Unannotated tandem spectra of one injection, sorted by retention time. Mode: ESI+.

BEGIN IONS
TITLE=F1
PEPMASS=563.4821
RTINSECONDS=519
203.089 9
204.998 3
231.095 5
247.045 4
249.054 16
273.080 20
275.073 14
285.093 4
301.037 4
313.112 2
353.062 20
354.122 6
355.207 3
371.162 100
372.154 14
377.154 3
395.124 3
405.104 4
423.132 27
424.134 11
441.156 4
449.130 3
451.045 2
465.121 13
467.100 3
475.098 47
476.108 19
477.118 3
493.118 65
494.127 17
495.162 3
517.112 3
527.089 3
545.153 87
546.125 26
547.169 6
END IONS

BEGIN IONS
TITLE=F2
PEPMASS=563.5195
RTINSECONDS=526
181.008 2
203.101 8
204.086 2
205.019 2
231.088 3
247.037 5
249.039 9
255.041 3
273.089 18
274.037 2
275.039 5
301.095 3
303.130 7
309.210 2
353.142 18
354.103 4
371.150 100
372.168 25
373.204 5
377.023 2
405.056 2
423.095 16
424.186 4
447.066 2
449.061 3
465.146 3
475.099 30
476.118 8
477.064 3
493.112 39
494.078 10
495.091 4
527.114 3
545.162 81
546.149 26
547.163 4
END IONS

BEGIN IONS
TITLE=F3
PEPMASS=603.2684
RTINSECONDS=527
190.961 2
233.022 3
313.034 3
339.178 1
349.178 1
352.102 1
379.126 1
391.096 3
393.145 12
394.099 3
411.028 1
419.174 3
435.204 34
436.165 7
437.128 3
481.126 1
486.982 1
497.228 4
498.174 1
533.183 1
541.164 26
542.203 10
543.110 3
557.430 1
559.187 24
560.177 7
561.245 1
578.772 1
584.350 2
585.161 100
586.150 37
587.133 6
END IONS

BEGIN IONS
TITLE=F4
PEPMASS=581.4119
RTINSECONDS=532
167.089 4
192.989 10
194.009 2
194.925 5
199.127 2
205.148 3
207.071 2
213.020 3
220.982 2
227.070 3
229.094 2
231.063 5
245.115 3
273.064 15
274.021 3
291.061 100
292.086 8
315.087 2
317.004 2
345.116 2
371.106 2
395.171 4
413.140 22
414.184 3
423.178 3
441.076 9
442.132 4
459.073 2
483.165 4
484.092 3
485.055 4
545.113 12
546.161 6
562.822 3
563.165 45
564.274 9
END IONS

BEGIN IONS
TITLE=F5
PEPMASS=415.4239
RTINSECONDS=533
114.983 3
117.079 4
119.115 100
120.081 5
127.015 12
133.019 8
145.074 2
151.028 3
216.960 1
218.021 1
247.106 5
247.741 2
251.120 3
259.050 11
277.130 8
278.011 3
279.155 5
279.897 1
283.154 1
295.027 26
296.080 5
301.209 2
351.085 2
352.147 3
367.178 3
373.223 1
391.090 1
392.230 1
395.407 2
395.713 2
397.152 22
398.150 6
404.679 2
END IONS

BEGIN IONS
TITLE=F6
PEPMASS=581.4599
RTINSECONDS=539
167.014 3
169.155 2
193.000 7
195.013 10
213.045 4
273.075 19
274.075 3
291.070 100
292.063 12
317.044 3
375.152 2
395.149 4
412.657 2
413.162 23
414.146 3
424.105 3
425.194 2
437.198 3
441.121 9
442.135 4
466.960 2
483.100 8
485.048 5
497.280 3
517.140 3
522.013 2
523.187 3
527.262 3
539.239 2
545.135 8
546.248 4
547.143 3
562.154 11
563.142 55
564.227 11
565.187 5
END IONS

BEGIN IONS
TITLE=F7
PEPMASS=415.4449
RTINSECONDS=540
115.155 3
117.032 5
119.080 100
120.038 9
120.897 2
127.004 9
133.029 23
133.971 4
144.959 2
151.088 3
216.935 3
217.122 2
247.018 8
249.053 2
251.044 2
259.026 4
277.063 29
279.071 6
286.834 2
291.009 6
294.767 3
295.072 22
295.902 2
298.085 2
315.053 2
320.117 3
347.678 4
353.834 2
391.339 2
394.948 2
395.369 2
396.333 13
396.849 2
397.178 18
398.151 11
411.209 4
END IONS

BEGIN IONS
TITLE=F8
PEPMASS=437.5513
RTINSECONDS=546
187.044 4
212.950 4
214.020 5
225.099 4
229.017 3
234.084 3
263.139 7
267.135 4
269.043 4
281.130 5
283.174 4
284.268 3
285.076 4
295.096 3
303.102 100
304.029 15
305.077 7
307.011 4
318.928 4
323.804 3
333.169 3
341.148 3
367.211 3
378.147 4
379.132 9
383.253 3
391.187 6
397.005 3
401.181 5
403.233 7
406.136 3
409.299 3
418.164 12
419.263 20
420.183 15
421.267 11
END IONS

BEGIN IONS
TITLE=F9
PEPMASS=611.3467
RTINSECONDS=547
214.991 12
289.027 11
291.066 27
311.141 12
320.109 29
321.042 15
336.118 12
367.001 12
387.217 12
411.161 10
412.295 11
413.076 12
453.014 12
471.116 60
471.997 14
488.948 17
511.723 11
512.871 16
513.020 13
513.594 12
514.087 10
533.147 10
564.170 22
565.134 12
568.928 19
576.082 13
577.137 12
579.397 18
581.667 19
592.115 52
593.115 100
594.005 14
594.354 43
595.112 27
596.100 12
601.334 14
END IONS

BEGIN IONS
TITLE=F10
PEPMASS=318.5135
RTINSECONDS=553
109.052 1
211.172 1
252.282 2
255.208 2
263.225 1
264.273 3
265.181 7
270.179 4
271.193 2
282.262 57
283.194 13
290.047 2
299.173 1
300.251 100
301.254 21
308.084 1
END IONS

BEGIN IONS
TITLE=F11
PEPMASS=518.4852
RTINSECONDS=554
184.052 100
185.038 5
500.322 81
501.302 25
502.273 1
END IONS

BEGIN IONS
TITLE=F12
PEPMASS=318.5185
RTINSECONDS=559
109.096 2
123.077 5
135.114 3
149.108 5
151.076 2
157.991 2
189.116 2
193.047 2
197.105 2
211.143 2
218.063 2
238.158 2
243.194 4
253.135 6
253.247 2
254.059 2
257.082 2
261.137 2
264.239 6
265.261 6
266.269 3
268.084 2
270.265 4
270.806 1
271.168 19
272.156 5
281.064 2
282.277 64
283.182 9
283.318 3
289.141 3
290.875 2
291.971 4
299.119 8
300.252 100
301.208 10
END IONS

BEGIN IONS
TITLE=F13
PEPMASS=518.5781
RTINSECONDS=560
184.048 87
185.045 4
194.022 2
218.023 2
232.934 2
247.008 2
263.084 2
295.115 2
299.130 3
348.196 2
401.053 2
403.053 2
410.307 2
421.201 3
432.248 3
446.273 2
458.829 2
459.124 3
463.113 2
471.037 5
472.060 3
473.054 4
476.200 2
481.165 4
483.207 2
484.186 2
487.304 2
488.187 2
489.038 2
499.313 6
500.261 100
501.242 23
502.121 6
502.408 2
509.150 2
510.279 2
END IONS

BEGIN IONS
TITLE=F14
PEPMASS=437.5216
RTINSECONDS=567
147.106 5
165.215 5
201.065 5
229.101 11
239.071 7
251.132 6
265.133 12
277.106 5
279.082 7
281.102 7
289.256 8
293.113 6
295.152 7
303.085 100
304.116 12
307.185 5
311.278 5
333.178 6
337.084 11
363.210 13
365.188 5
373.188 10
380.088 55
381.146 12
382.089 7
391.329 7
393.186 25
395.193 7
397.090 9
401.147 10
403.204 9
414.375 5
418.249 15
419.218 35
420.263 17
421.235 49
END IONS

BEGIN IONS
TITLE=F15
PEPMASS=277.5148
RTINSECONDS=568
107.145 17
117.055 10
121.098 27
123.138 8
133.178 10
135.145 46
145.097 11
147.058 13
149.109 53
157.111 10
159.052 8
161.113 23
163.187 14
164.081 11
171.107 19
175.114 26
177.101 11
179.099 10
185.124 12
187.178 10
189.103 23
193.098 18
195.151 20
199.052 7
203.053 14
207.096 43
217.161 52
218.230 9
221.066 34
231.158 15
235.175 9
240.149 7
241.195 100
242.141 12
259.137 96
260.144 13
END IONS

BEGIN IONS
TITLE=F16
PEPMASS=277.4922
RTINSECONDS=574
107.090 18
109.117 15
119.076 60
121.116 33
131.137 25
135.064 84
145.053 33
147.109 59
149.075 100
157.103 16
159.079 15
161.115 33
162.094 15
163.144 54
171.070 23
175.173 27
176.984 20
180.967 15
185.217 14
186.022 16
187.084 14
189.201 22
190.980 18
193.127 23
203.132 16
207.020 42
217.163 44
221.078 25
231.043 43
241.119 81
248.086 16
256.060 22
257.798 15
258.156 38
259.162 76
275.946 33
END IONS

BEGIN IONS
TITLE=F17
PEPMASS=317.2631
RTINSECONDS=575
106.130 2
147.081 1
187.076 100
188.058 11
198.240 1
213.095 1
216.964 2
227.098 4
227.977 1
232.116 1
253.210 2
255.047 2
256.036 2
269.140 11
269.999 3
270.226 6
271.136 1
272.229 1
273.039 1
282.198 2
297.310 14
298.365 13
299.136 5
299.364 1
300.275 10
315.000 13
END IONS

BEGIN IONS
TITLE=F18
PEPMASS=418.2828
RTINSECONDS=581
162.023 2
249.028 1
265.195 1
300.281 12
301.241 3
313.102 1
318.294 100
319.274 20
359.194 2
381.151 2
386.130 2
399.062 1
400.088 1
401.172 2
411.674 1
END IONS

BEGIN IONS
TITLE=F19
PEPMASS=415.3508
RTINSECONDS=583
119.066 44
133.040 13
145.058 15
157.928 9
163.991 9
180.025 10
239.991 8
273.072 14
276.210 13
278.054 14
288.136 11
310.114 16
317.258 16
322.267 9
329.273 10
335.897 14
340.225 16
350.991 13
355.003 10
355.241 8
357.085 9
363.022 11
368.216 18
370.312 9
378.092 10
379.151 14
386.093 13
386.772 12
387.017 9
393.045 19
395.325 17
396.313 100
397.226 35
398.180 32
405.382 11
413.292 14
END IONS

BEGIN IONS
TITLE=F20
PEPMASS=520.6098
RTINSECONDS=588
184.031 100
185.044 4
186.077 2
502.289 92
503.269 20
504.244 2
END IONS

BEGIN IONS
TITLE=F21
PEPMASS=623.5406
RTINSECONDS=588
240.991 1
278.069 1
295.175 4
351.152 7
352.080 1
369.121 32
370.110 3
405.142 5
406.159 3
423.207 100
424.180 18
425.114 1
441.202 15
442.205 3
477.230 48
478.274 11
479.100 2
495.217 54
496.204 8
507.186 3
508.084 1
508.431 1
551.200 73
552.200 15
553.074 1
563.272 1
569.221 61
570.238 17
571.164 2
576.107 2
586.284 1
600.960 1
604.156 2
605.249 3
621.297 1
END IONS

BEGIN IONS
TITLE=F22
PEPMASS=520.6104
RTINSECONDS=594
184.040 58
185.050 4
443.259 1
461.211 1
502.313 100
503.285 28
504.322 5
END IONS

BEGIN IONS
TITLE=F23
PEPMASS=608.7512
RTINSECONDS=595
311.109 2
331.914 1
332.200 3
348.169 1
354.147 2
397.218 1
433.346 4
434.296 4
438.304 1
443.171 2
449.329 2
451.397 2
467.287 28
468.201 7
474.310 2
475.245 2
477.247 3
478.378 1
481.273 3
482.230 2
494.256 2
495.258 5
509.266 2
523.196 3
546.214 1
546.959 2
562.203 2
564.370 3
564.685 1
580.352 100
581.299 34
582.337 3
589.376 2
590.328 4
591.260 3
598.619 1
END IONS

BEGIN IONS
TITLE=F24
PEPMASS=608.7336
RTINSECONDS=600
311.087 5
319.160 4
320.179 3
333.118 6
335.141 3
354.085 5
355.135 2
444.202 2
467.306 30
468.276 8
469.250 3
474.194 3
481.261 6
494.287 4
495.269 3
496.229 4
510.075 4
523.285 2
539.205 3
563.150 3
563.352 5
564.326 7
565.389 5
566.387 2
572.375 6
579.238 2
580.351 100
581.317 38
582.058 2
582.373 8
589.181 15
589.342 5
590.275 16
591.229 16
592.245 3
598.445 3
END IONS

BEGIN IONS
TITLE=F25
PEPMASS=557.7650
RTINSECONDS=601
278.088 23
317.205 22
377.261 22
397.268 27
407.291 58
408.205 22
409.230 25
410.986 22
413.210 25
416.201 49
425.335 26
426.179 23
429.243 22
438.286 23
442.209 23
444.160 27
446.178 24
471.146 35
497.274 27
499.254 32
512.169 34
515.111 29
515.846 23
518.523 25
521.393 59
521.519 23
522.219 28
523.196 41
528.616 22
530.024 21
538.310 83
539.318 87
540.240 63
540.520 21
541.182 100
547.665 27
END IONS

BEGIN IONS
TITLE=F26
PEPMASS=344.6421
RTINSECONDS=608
125.022 13
172.963 12
202.022 11
209.070 16
216.929 13
244.938 29
251.146 16
258.959 16
284.093 22
284.267 21
300.230 27
302.022 16
308.088 14
309.191 26
310.292 24
315.916 13
326.047 24
326.215 19
327.211 33
328.297 42
333.135 100
333.804 15
END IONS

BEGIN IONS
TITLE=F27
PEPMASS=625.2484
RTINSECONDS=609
299.134 10
319.290 7
327.065 11
329.107 17
331.158 7
333.132 10
335.195 13
347.101 15
348.040 7
349.154 77
350.159 13
351.148 7
366.084 58
367.111 88
368.180 14
369.075 7
393.116 25
399.318 7
419.178 97
420.190 14
423.242 10
469.111 27
470.160 12
551.105 12
563.309 8
581.277 10
583.128 12
587.291 25
588.339 8
589.308 10
593.303 7
605.312 100
606.303 28
607.192 30
608.411 10
623.237 23
END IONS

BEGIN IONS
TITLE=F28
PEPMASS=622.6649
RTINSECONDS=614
255.233 3
259.102 3
276.993 3
282.163 5
300.322 12
301.267 4
307.168 3
318.242 11
322.376 3
324.013 4
328.247 10
335.224 3
338.334 4
348.248 5
366.119 71
367.106 15
367.409 3
368.142 3
380.355 5
384.352 100
385.332 21
386.394 4
398.418 8
455.270 3
459.235 3
477.292 3
561.214 3
579.347 3
586.307 15
587.298 10
588.366 3
603.110 4
604.277 53
604.412 8
605.285 13
606.307 5
END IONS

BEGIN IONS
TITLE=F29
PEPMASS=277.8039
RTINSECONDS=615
105.085 9
109.105 10
119.123 14
121.114 24
133.082 18
134.994 27
135.152 10
145.039 26
147.105 30
149.117 47
157.050 13
159.086 11
161.092 55
163.171 47
171.095 23
173.012 15
175.030 28
179.133 37
181.077 14
185.088 26
186.180 8
187.071 7
193.050 8
207.103 19
213.150 13
215.208 7
217.148 25
218.207 7
220.897 7
221.095 20
231.231 52
235.159 11
241.139 84
251.053 10
259.157 100
260.185 30
END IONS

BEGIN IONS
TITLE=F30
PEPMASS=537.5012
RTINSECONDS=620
155.070 3
171.005 6
183.930 4
186.022 7
199.041 25
213.208 3
214.080 3
225.084 3
227.076 6
243.056 14
259.021 4
268.897 3
271.119 37
272.114 9
287.093 52
288.074 7
303.092 18
315.033 3
317.101 7
331.089 17
332.145 3
343.054 5
363.029 3
377.098 6
405.114 7
405.323 3
425.181 100
426.139 24
427.016 3
437.298 3
440.305 3
465.227 16
466.216 19
517.023 3
520.244 5
521.267 5
END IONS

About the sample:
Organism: Fungi
Acquired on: amaZon X
Preparation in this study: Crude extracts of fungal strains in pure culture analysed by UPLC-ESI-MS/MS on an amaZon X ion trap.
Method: UPLC-ESI-MS/MS, amaZon X
Setting: root endosphere isolate
Material: crude extract of pure fungal culture
Study: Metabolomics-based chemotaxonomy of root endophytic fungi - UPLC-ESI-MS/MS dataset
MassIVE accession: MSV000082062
